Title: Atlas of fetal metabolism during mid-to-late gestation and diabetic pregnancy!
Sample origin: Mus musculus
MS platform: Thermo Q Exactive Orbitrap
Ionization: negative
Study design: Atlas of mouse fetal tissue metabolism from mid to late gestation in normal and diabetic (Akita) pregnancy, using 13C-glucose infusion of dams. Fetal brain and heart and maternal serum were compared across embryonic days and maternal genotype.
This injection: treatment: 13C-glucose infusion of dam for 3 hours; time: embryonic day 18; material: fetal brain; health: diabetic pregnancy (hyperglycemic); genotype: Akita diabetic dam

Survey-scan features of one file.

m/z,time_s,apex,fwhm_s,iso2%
226.1074,120,5.7e4,28,-
216.1227,120,5.5e4,9,-
197.0805,120,5.5e4,13,-
245.1382,120,5.1e4,28,-
217.1069,120,5.0e4,19,-
213.0762,120,3.9e4,31,-
259.1176,120,3.5e4,13,-
185.1280,123,1.6e5,19,-
220.0636,123,1.6e5,19,-
182.8965,123,1.2e5,31,-
145.0490,123,1.2e5,54,-
140.0701,123,7.5e4,82,-
273.0908,123,6.6e4,19,-
253.0852,123,4.2e4,237,-
184.8927,123,3.7e4,69,-
243.0862,123,2.9e4,54,-
187.0596,123,2.5e4,105,-
188.0914,126,2.2e5,35,-
116.9269,126,9.9e4,19,-
113.0228,126,6.8e4,44,-
156.0651,126,5.1e4,44,-
143.9140,126,4.9e4,10,-
166.0297,126,3.5e4,37,-
208.0271,126,3.2e4,19,-
156.9417,126,2.0e4,89,-
170.9954,129,2.3e5,199,-
421.1668,129,2.1e4,108,-
209.0890,129,2.1e4,70,-
253.0794,129,1.9e4,51,-
187.1153,129,1.7e4,22,-
178.0495,133,1.5e5,41,-
179.0101,133,1.4e5,19,-
250.0356,133,1.3e5,124,-
91.0205,133,1.2e5,28,-
242.0061,133,6.2e4,16,-
126.0003,133,6.1e4,32,-
343.0620,133,3.9e4,54,-
184.9885,133,3.5e4,32,-
272.0178,133,3.4e4,70,-
166.0772,133,3.4e4,32,-
206.0210,133,2.7e4,22,-
138.9399,133,2.3e4,108,-
90.0262,133,1.4e4,32,-
121.0120,136,4.6e4,25,-
139.0054,136,4.2e4,110,-
182.9293,136,3.9e4,16,-
166.9558,136,2.9e4,121,-
171.1124,136,2.9e4,25,-
86.0232,136,1.4e4,95,-
137.9850,136,1.4e4,95,-
72.9682,136,1.3e4,108,-
121.0409,139,1.1e5,38,-
120.9921,139,8.0e4,28,-
121.0320,139,6.1e4,25,-
188.9379,139,6.0e4,89,-
149.0261,139,4.7e4,35,-
377.1406,139,4.6e4,95,-
312.0100,139,3.7e4,70,-
188.0336,139,3.7e4,41,-
121.0096,139,3.0e4,25,-
355.0963,139,2.7e4,73,-
266.0096,139,1.8e4,95,-
121.0198,139,1.8e4,25,-
296.0810,142,7.6e4,35,-
194.9044,142,5.0e4,25,-
232.1178,142,4.5e4,51,-
77.0379,142,2.2e4,32,-
275.1026,142,2.2e4,38,-
316.0435,142,1.8e4,76,-
140.9640,142,1.3e4,54,-
182.9366,145,1.2e5,22,-
146.0266,145,6.1e4,41,-
121.0642,145,6.0e4,16,-
120.9938,145,5.5e4,38,-
174.0216,145,3.0e4,41,-
99.0072,145,2.9e4,57,-
361.0446,145,2.7e4,54,-
182.9437,145,2.3e4,19,-
121.0178,145,2.2e4,19,-
168.0567,145,1.9e4,124,-
176.0372,148,2.2e5,41,5
121.0133,148,1.2e5,19,-
304.0774,148,8.5e4,32,-
121.0446,148,7.9e4,19,-
127.0497,148,2.4e4,47,-
132.8662,148,2.0e4,54,-
279.0556,148,1.6e4,19,-
161.0805,148,1.6e4,57,-
285.0717,148,1.4e4,22,-
128.0701,148,1.3e4,44,-
236.1725,148,1.3e4,92,-
151.0385,148,1.2e4,41,-
88.0025,148,1.2e4,92,-
241.0818,151,2.1e5,32,-
121.0326,151,6.1e4,35,-
277.0586,151,4.9e4,25,-
727.3705,151,3.7e4,19,-
411.1869,151,3.2e4,29,-
182.9797,151,2.5e4,105,-
130.9296,151,2.4e4,196,-
126.0544,151,2.3e4,79,-
105.9343,151,2.2e4,250,-
114.9347,151,2.1e4,57,-
252.0360,151,1.6e4,25,-
263.0639,151,1.6e4,25,-
240.1424,151,1.5e4,115,-
121.0389,154,1.5e5,22,-
242.9816,154,5.4e4,41,-
257.0767,154,3.3e4,29,-
197.9564,154,2.2e4,190,-
121.0342,154,2.2e4,35,-
138.9859,154,2.1e4,108,-
280.3888,154,2.1e4,22,-
262.1438,154,1.3e4,67,-
183.0282,158,1.1e5,35,-
121.0630,158,7.6e4,22,-
210.0064,158,3.3e4,32,-
197.0215,158,3.0e4,32,-
470.0068,158,1.8e4,89,-
411.0881,158,1.6e4,70,-
151.0497,161,1.9e5,25,-
204.9120,161,3.1e4,86,-
173.9561,161,2.6e4,89,-
231.1339,161,2.3e4,54,-
174.9532,161,1.7e4,89,-
436.1012,161,1.2e4,19,-
184.9664,164,6.7e4,63,-
248.0785,164,3.4e4,48,-
140.9765,164,3.3e4,115,-
215.0459,164,3.0e4,153,-
206.9485,164,2.3e4,76,-
208.9334,164,1.7e4,76,-
145.0239,164,1.6e4,26,-
297.9160,164,1.5e4,76,-
87.0436,167,2.2e5,60,-
206.0454,167,1.5e5,124,-
177.0213,167,1.1e5,32,-
122.9659,167,8.9e4,137,-
199.0167,167,3.3e4,22,-
187.1072,167,3.3e4,67,-
188.0010,167,2.7e4,19,-
320.8940,167,2.5e4,111,-
151.0055,167,2.3e4,38,-
100.0210,167,2.3e4,45,-
410.0405,167,2.1e4,102,-
228.0499,167,1.7e4,29,-
276.0536,167,1.7e4,38,-
239.1752,167,1.5e4,13,-
491.9888,167,1.5e4,60,-
280.9017,167,1.4e4,83,-
258.1450,167,1.3e4,38,-
260.9277,167,1.3e4,54,-
113.0340,171,1.3e5,29,-
290.0281,171,4.6e4,92,-
228.9306,171,2.9e4,63,-
235.9523,171,2.1e4,95,-
278.1133,171,1.6e4,51,-
255.0467,171,1.4e4,26,-
288.0568,171,1.3e4,70,-
182.9559,174,9.5e4,60,-
217.1180,174,6.0e4,48,-
144.0108,174,2.1e4,45,-
210.0429,174,1.4e4,35,-
261.1486,174,1.2e4,73,-
217.0025,177,1.9e5,41,-
220.9349,177,4.0e4,115,-
152.0448,177,2.6e4,38,-
168.9980,177,1.9e4,26,-
133.9901,177,1.8e4,32,-
135.0282,177,1.6e4,105,-
100.0388,177,1.3e4,86,-
158.0264,177,1.3e4,26,-
115.0385,180,2.0e5,48,-
192.0321,180,5.1e4,41,-
252.0866,180,4.1e4,48,-
263.0430,180,3.1e4,22,-
158.0444,180,3.0e4,48,-
197.9619,180,2.7e4,25,-
284.0878,180,2.6e4,32,-
281.0883,180,2.5e4,41,-
164.9847,180,2.3e4,26,-
460.1922,180,2.2e4,25,-
397.1711,180,2.2e4,19,-
445.0764,180,1.7e4,16,-
230.1384,180,1.4e4,32,-
160.0963,180,1.3e4,45,-
227.0660,183,1.5e5,29,-
290.0619,183,5.4e4,29,-
704.3907,183,3.6e4,29,-
215.1025,183,2.6e4,58,-
167.0447,183,2.2e4,58,-
249.0484,183,1.7e4,25,-
94.9821,183,1.2e4,48,-
446.1762,186,1.1e5,29,-
218.9995,186,6.1e4,38,-
223.0745,186,4.3e4,45,-
182.0446,186,3.2e4,35,-
184.8949,186,2.3e4,67,-
261.0427,186,2.3e4,42,-
119.0698,186,1.8e4,26,-
